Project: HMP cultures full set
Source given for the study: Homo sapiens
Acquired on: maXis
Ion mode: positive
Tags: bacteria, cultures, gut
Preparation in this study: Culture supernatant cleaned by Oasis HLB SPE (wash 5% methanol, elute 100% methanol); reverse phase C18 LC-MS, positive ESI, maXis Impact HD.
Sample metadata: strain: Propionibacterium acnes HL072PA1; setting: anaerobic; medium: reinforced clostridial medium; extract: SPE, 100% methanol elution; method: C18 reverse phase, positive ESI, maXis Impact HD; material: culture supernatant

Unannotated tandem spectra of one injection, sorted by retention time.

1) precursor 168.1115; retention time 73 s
84.0830  487, 84.9583  1850, 98.0944  1800, 109.0545  237, 111.0568  363, 121.0720  337, 125.0895  225, 125.9843  1063, 126.0898  312, 129.0969  213, 130.9623  337, 138.0660  537, 139.1159  262, 140.1024  300, 140.1175  525, 149.0636  425, 151.0201  200, 153.0883  2649, 168.1118  9999

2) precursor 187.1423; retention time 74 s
84.0819  4421, 86.0950  7465, 97.9662  1159, 101.1028  1116, 105.9317  644, 111.9773  1030, 113.9593  1159, 115.0281  987, 116.0679  1244, 118.9417  1931, 119.0591  944, 123.9441  815, 124.0491  1202, 127.0315  472, 129.1011  9999, 132.0962  1202, 133.0643  1073, 141.9651  773, 142.0766  1416, 143.0561  1330, 145.9216  687, 147.1293  687, 155.0616  687, 158.1337  1244, 163.9384  1373, 164.9829  1030, 180.9637  729, 181.9474  729, 185.1195  1030

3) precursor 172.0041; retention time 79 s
98.8625  381, 111.9857  1085, 116.0512  704, 119.0269  850, 126.0510  586, 127.0432  939, 127.0963  674, 128.0477  469, 131.9197  557, 146.0982  645, 148.9338  528, 149.0446  704, 150.0104  1407, 152.0384  1056, 153.9936  1261, 154.0491  645, 172.0059  9999

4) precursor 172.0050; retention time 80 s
84.9552  1003, 88.9498  796, 90.8950  590, 125.9873  531, 126.0888  1474, 129.9962  1918, 143.1161  856, 146.0839  826, 150.0085  1387, 153.9941  3481, 162.0110  531, 172.0018  9999

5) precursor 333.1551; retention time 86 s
84.0446  1310, 86.0957  1468, 102.0519  992, 109.0759  2024, 110.0732  2341, 112.0849  1904, 115.0844  1587, 120.0113  1230, 122.0585  2301, 126.0969  1230, 139.0890  1111, 141.9947  1349, 151.1291  1150, 152.1056  1349, 158.0959  1666, 159.0914  1031, 172.1092  1825, 181.1334  1031, 204.1199  1269, 209.1198  1111, 217.0940  1150, 222.1331  1269, 227.0099  1190, 243.0701  1031, 246.0373  1548, 247.1541  1190, 269.1533  1031, 291.1346  2024, 305.0704  1468, 305.1447  1031, 309.1753  1706, 311.1431  1389, 313.1157  1349, 313.1999  1428, 331.1326  1150, 333.1566  9999

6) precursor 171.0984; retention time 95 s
84.9598  406, 88.9494  549, 93.0723  597, 113.9634  549, 125.9853  692, 127.9910  692, 130.0654  1002, 130.0823  692, 138.9766  382, 143.1121  692, 145.0091  406, 148.9721  549, 150.0482  740, 153.1030  597, 153.1250  477, 160.0811  668, 165.9715  525, 171.0975  9999

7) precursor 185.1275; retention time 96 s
86.0959  1660, 98.9691  632, 98.9874  1423, 107.9415  672, 108.9584  1146, 112.9533  1028, 114.0910  1778, 120.9381  1305, 123.0723  830, 125.0927  1028, 128.0638  1146, 130.0623  672, 131.0195  1106, 140.1012  1186, 141.1075  1146, 143.0592  1699, 148.0931  1542, 161.9637  1146, 162.0020  672, 167.0753  909, 168.0970  751, 185.1241  9999

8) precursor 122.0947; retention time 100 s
78.9814  548, 80.9811  809, 103.0519  574, 105.0681  9999, 117.0140  522

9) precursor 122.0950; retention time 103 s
76.0214  1008, 76.9210  1306, 81.0334  1343, 81.0643  1008, 99.0220  1268, 105.0681  9999, 106.0615  671, 122.0966  6381

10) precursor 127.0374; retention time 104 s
80.0455  1250, 84.9561  2098, 97.9882  491, 109.0271  1920, 115.9405  1250, 127.0391  9999

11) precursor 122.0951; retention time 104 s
75.0272  601, 93.0733  561, 103.0557  401, 105.0679  9999, 106.0720  401, 109.0259  621, 113.9616  762, 119.0151  421, 122.0917  1843

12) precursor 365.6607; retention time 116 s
91.0525  1409, 100.0274  1091, 112.0873  1127, 113.0904  1267, 115.0876  3381, 120.0759  1162, 128.0429  1162, 130.0641  1831, 136.0752  9999, 145.0577  1760, 148.0461  1232, 173.0487  1620, 178.1060  1197, 181.0598  1197, 181.0913  1091, 185.1271  5317, 187.1125  1197, 204.1213  1267, 217.0722  1338, 255.1438  1091, 261.1099  1127, 261.1456  1514, 285.1040  1409, 285.1458  1514, 292.7067  1302, 301.7697  1127, 303.0621  3274, 308.1429  1197, 313.1207  1162, 333.1255  1091, 334.1446  1091, 336.0949  1514, 348.8076  1478, 349.1369  1091, 351.0563  1302, 365.6582  1127

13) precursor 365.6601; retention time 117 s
84.0418  2152, 96.0824  1300, 105.0673  1300, 112.0846  2108, 115.0749  2600, 120.0452  1838, 124.0861  1614, 132.0745  1570, 136.0509  1525, 136.0733  9999, 140.0779  1525, 145.0580  2959, 156.0790  1256, 165.0547  2466, 174.0610  1211, 182.0784  2780, 185.1251  1972, 188.9964  1883, 195.0052  1256, 197.1001  1390, 206.0585  1300, 211.1050  1256, 216.1347  1659, 224.1181  1256, 244.1637  1300, 252.1176  1659, 258.0866  1300, 261.1172  1345, 276.1667  1570, 282.0969  1390, 283.1182  1525, 302.0989  1256, 313.1538  1749, 348.0488  1345, 348.1412  1345, 349.1704  1300

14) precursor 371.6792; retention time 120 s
84.0765  1853, 91.0516  582, 102.0538  750, 110.0721  735, 116.0760  551, 119.0576  597, 120.0793  1011, 129.1019  918, 131.0820  597, 136.0747  9999, 137.0702  505, 148.0647  888, 157.1034  521, 166.0865  720, 171.0971  475, 177.1030  551, 187.1090  475, 195.1208  704, 197.1317  1103, 225.1264  459, 230.1256  1149, 233.1167  582, 239.1003  812, 239.1360  551, 246.1150  490, 256.1745  505, 261.1095  521, 275.1501  643, 291.1754  459, 301.1281  567, 305.1610  459, 320.1658  1546, 321.1868  536, 356.2125  459

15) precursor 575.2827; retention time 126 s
84.0786  1760, 98.0539  1340, 110.0681  6005, 111.0721  1481, 120.0794  3491, 126.0528  2430, 127.0849  1564, 131.0880  1257, 143.0793  1983, 155.0909  2514, 166.0570  1620, 171.0734  1368, 175.1093  1424, 213.1220  3127, 216.1297  1340, 217.1127  2876, 229.1521  1676, 235.1194  2737, 245.1245  3630, 246.1347  1564, 259.1315  1424, 266.1225  3520, 287.1891  1368, 297.1847  1312, 314.1711  9999, 331.1668  2095, 345.1623  2066, 346.1523  1396, 363.1749  3156, 419.7176  2262, 428.2232  2430, 497.2838  1592, 531.9911  1424, 573.3193  2123, 573.7811  2514, 575.2883  6059

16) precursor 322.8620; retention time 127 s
84.0789  9999, 86.0948  9418, 110.0702  5200, 112.0758  1704, 112.0960  1793, 116.0665  1570, 120.0789  2422, 129.0994  6547, 136.0745  4350, 138.0573  1525, 141.0989  2376, 148.0797  1570, 156.0711  3183, 164.1002  1659, 169.1166  1659, 173.1253  3586, 176.0757  2376, 183.1460  3408, 185.1626  1749, 247.1349  1614, 285.1726  1659, 288.1602  2108, 291.2206  1614, 291.6879  3901, 298.1607  1614, 307.6944  1883, 307.8560  3586, 310.1643  1793, 314.2010  9687

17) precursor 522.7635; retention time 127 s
84.0425  2939, 84.0796  2680, 86.0568  2075, 86.0941  9540, 120.0735  2622, 129.1006  5419, 130.0459  2075, 130.0676  1440, 139.0524  1470, 143.0783  2075, 148.0553  2881, 157.0956  2795, 159.0923  1584, 171.0687  1499, 177.1018  3083, 185.0917  3198, 187.1033  1758, 226.1188  3718, 235.0886  2046, 240.1401  2593, 242.1451  3257, 314.1321  1643, 332.1440  9999, 333.1501  1614, 343.1899  1440, 351.1705  1556, 356.1877  2075, 357.1680  2450, 423.2349  1412, 444.2320  1931, 451.2652  1614, 462.0357  1614, 472.2418  3025, 489.1831  1440, 514.2586  2854, 519.2343  1412

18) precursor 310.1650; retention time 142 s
84.0796  2073, 104.0511  8847, 105.0534  426, 106.0466  411, 120.0792  2127, 129.1010  1659, 130.0860  910, 147.1105  1554, 217.1320  1960, 226.1539  601, 244.1634  9999, 245.1290  1872, 246.1280  403, 286.1650  782

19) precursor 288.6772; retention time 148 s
86.0949  2907, 110.0697  9999, 111.0720  611, 116.0688  7821, 117.0715  585, 138.0640  474, 178.1317  2243, 223.1537  4113, 224.1571  475, 251.1478  5156, 252.1500  700

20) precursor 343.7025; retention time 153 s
112.0851  1164, 120.0798  1018, 127.0854  951, 142.0963  3120, 155.0802  664, 156.0941  1900, 157.1064  516, 169.1075  1622, 183.1483  454, 186.1339  1385, 197.1021  872, 214.1290  3464, 217.1338  446, 229.1537  9999, 230.1570  1086, 311.1816  907

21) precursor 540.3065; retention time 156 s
86.0946  3239, 110.0691  457, 120.0794  835, 126.0518  446, 141.1003  1011, 155.1163  1473, 183.1105  983, 183.1467  1365, 195.1103  740, 200.1380  7245, 201.1394  664, 211.1438  925, 215.1375  9999, 216.1390  1341, 228.1328  2408, 294.1793  608, 308.1935  1081, 312.1875  541, 316.1854  769, 336.1556  898, 391.2323  568, 409.2374  679, 417.7398  1308, 418.2412  520, 537.2971  601

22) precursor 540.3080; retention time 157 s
84.0806  442, 86.0951  2676, 120.0785  878, 126.0525  454, 129.1001  680, 136.0742  454, 141.1006  1583, 155.1164  1711, 173.1259  422, 183.1123  1070, 183.1469  1476, 195.1121  426, 200.1384  6157, 201.1414  599, 211.1429  959, 215.1368  9999, 216.1410  1883, 228.1331  2165, 229.1422  422, 230.1119  599, 294.1785  583, 308.1970  1053, 312.1938  546, 316.1860  1208, 319.6774  522, 325.1827  467, 336.1552  526, 391.2326  585, 409.2375  538, 417.7372  1511, 418.2411  475, 537.2979  766

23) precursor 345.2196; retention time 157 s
86.0953  5317, 110.0700  9999, 116.0688  8373, 129.1020  424, 138.0657  831, 166.0601  2080, 178.1323  4077, 179.1364  698, 183.1500  469, 199.1788  519, 211.1404  668, 214.1266  573, 217.1495  1146, 223.1533  4633, 224.1592  610, 229.1527  6015, 233.1396  735, 234.1194  1387, 235.1254  403, 251.1497  9545, 252.1504  1383, 261.1398  544, 319.2079  473, 324.2193  424

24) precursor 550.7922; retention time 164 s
86.0946  1180, 116.0673  633, 120.0794  1257, 127.0859  551, 136.0746  2829, 155.0798  1952, 183.1482  1132, 213.0872  986, 217.1308  1560, 229.1555  521, 230.1121  9999, 231.0987  1455, 235.1414  2079, 240.1687  419, 245.1283  903, 263.1375  974, 337.2221  1421, 360.1904  441, 365.2161  2085, 366.2200  519

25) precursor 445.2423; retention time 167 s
86.0945  589, 91.0525  437, 119.0469  552, 120.0788  1217, 127.0850  1142, 136.0738  9999, 137.0776  939, 155.0797  1930, 217.1309  2035, 229.1531  5561, 230.1570  572, 235.1420  4692, 236.1465  541, 245.1270  2252, 263.1380  1769, 286.1744  1276, 360.1921  513, 383.2263  5444, 384.2290  1224, 399.2004  2793, 400.2046  734

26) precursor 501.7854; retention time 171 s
86.0946  3161, 120.0801  1793, 127.0865  1057, 136.0743  5624, 137.0772  440, 155.0800  2210, 183.1469  800, 185.1636  5385, 186.1655  617, 213.1583  3686, 214.1633  611, 217.1303  1897, 229.1530  9999, 230.1568  1311, 245.1267  1754, 261.1232  865, 286.1745  1433, 359.2043  461, 376.2215  918, 380.1935  434, 383.2271  4206, 384.2300  1116, 399.2007  1882, 408.1893  469

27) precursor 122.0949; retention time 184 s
98.9955  709, 99.9436  611, 103.0525  1369, 105.0684  9999, 110.0355  611, 122.0930  2494

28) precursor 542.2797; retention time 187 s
86.0976  1230, 119.0460  2031, 120.0789  4030, 136.0746  9999, 155.0807  4306, 159.0901  1384, 166.0908  1230, 170.0744  1293, 173.1193  1230, 183.1490  3691, 187.1103  1723, 211.1060  1138, 211.1453  1661, 213.0867  7231, 215.1384  2400, 217.1349  1570, 233.1312  1600, 245.1236  1230, 284.1586  5043, 289.1583  1723, 312.1543  1415, 337.2216  2676, 365.2112  1908, 387.1921  1169, 399.2044  1323, 409.1861  2768, 437.2694  1138, 437.7016  2768, 462.2700  1230, 475.2205  2123, 476.2185  1261, 482.7217  1661, 496.2541  1477, 498.4915  1631, 499.0065  1354, 539.2891  1230

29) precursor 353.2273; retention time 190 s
77.0050  851, 86.0879  754, 103.0535  560, 116.0668  730, 120.0793  632, 121.0840  973, 130.0720  681, 138.9033  632, 147.1089  827, 148.0871  925, 149.0756  608, 155.0594  657, 172.0637  681, 173.1060  584, 177.1043  584, 191.0119  584, 191.0917  535, 201.1255  560, 217.1705  657, 225.1534  535, 227.0094  730, 229.0696  535, 264.1633  535, 265.1529  584, 275.1744  632, 276.1750  632, 280.3517  584, 286.1774  632, 307.0276  900, 307.1107  584, 308.9699  681, 309.1911  705, 327.0728  632, 351.1927  1216, 351.2236  2408, 353.2269  9999

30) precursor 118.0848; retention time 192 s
76.9283  1073, 104.9395  690, 118.0833  9999

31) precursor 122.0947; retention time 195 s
103.0493  620, 105.0692  9999, 106.0714  537, 106.9512  826, 122.0962  4462

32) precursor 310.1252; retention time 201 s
79.0514  840, 81.0676  1471, 96.0149  840, 105.0659  1008, 115.0570  798, 121.0841  882, 123.1121  1681, 141.0163  4118, 166.1200  1008, 173.0490  1387, 176.9990  588, 198.0902  756, 218.8660  630, 219.0106  504, 222.0793  924, 228.9730  924, 237.0970  840, 242.1451  924, 244.0887  924, 244.9799  588, 249.1309  1555, 251.1308  714, 254.9871  1050, 260.1968  1302, 262.1225  630, 263.1266  9999, 264.1278  1302, 265.0991  1261, 265.1762  966, 266.1122  882, 275.0927  1512, 277.2138  798, 279.1176  756, 308.0950  1177, 310.1269  4243

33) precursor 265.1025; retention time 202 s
110.0692  871, 133.0657  1193, 149.0092  1055, 154.0131  1147, 158.0248  826, 161.0800  550, 169.0933  963, 178.0592  917, 182.0963  1284, 211.0058  780, 242.1357  1009, 249.9160  1009, 260.1126  642, 265.1040  9999

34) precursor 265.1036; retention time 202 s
82.9779  1144, 84.9578  720, 133.0524  678, 140.0286  635, 144.0418  1229, 163.1438  932, 165.0296  1186, 172.9778  1059, 176.0963  1356, 200.9426  508, 203.0185  932, 207.0234  1102, 210.1155  1483, 217.0764  847, 218.9871  763, 227.0254  932, 232.1209  975, 238.0334  593, 247.1429  1059, 249.1472  847, 265.1040  9999

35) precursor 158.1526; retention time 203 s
76.9256  1071, 115.9550  1250, 126.0395  1517, 142.0323  937, 154.0620  1339, 158.1510  9999

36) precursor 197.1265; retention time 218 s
83.0502  779, 83.0815  390, 98.0540  1233, 99.9903  519, 100.0742  887, 113.0670  390, 120.9184  390, 125.1164  693, 135.1173  693, 137.0332  454, 137.1306  1104, 169.1322  1147, 176.0579  606, 197.1264  9999

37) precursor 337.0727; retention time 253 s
84.9563  502, 85.0834  564, 149.9343  659, 150.0596  627, 153.0178  690, 167.0993  659, 173.0723  1379, 176.0110  909, 181.0723  564, 186.0309  690, 195.9992  1160, 201.0009  407, 201.2054  502, 217.1421  627, 227.0326  533, 248.0286  533, 268.8802  533, 269.9998  564, 275.0491  533, 275.2262  784, 287.1182  940, 291.0801  972, 292.8217  690, 294.9912  690, 296.3391  596, 299.0018  533, 303.1339  564, 311.0790  1003, 316.0728  376, 331.1064  815, 333.1476  533, 334.0938  564, 335.2225  690, 337.0714  9999

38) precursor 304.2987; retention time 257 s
81.0325  553, 91.0527  3064, 92.0578  454, 96.0549  573, 107.0870  593, 181.0020  316, 185.0687  415, 187.9509  395, 212.2108  474, 212.2360  1305, 213.2335  336, 242.0146  533, 254.9041  415, 266.1118  415, 267.0274  435, 268.3268  593, 278.2227  237, 287.1347  553, 304.2959  9999

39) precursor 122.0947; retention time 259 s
93.0685  716, 105.0679  9999, 106.0744  1604, 113.9607  682, 116.9329  819, 122.0944  7782

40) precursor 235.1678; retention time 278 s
119.0814  669, 151.9748  892, 176.8575  632, 176.9702  1003, 179.0996  1301, 183.9988  1115, 188.9717  1115, 190.9552  632, 203.8714  855, 212.0134  520, 235.1711  9999
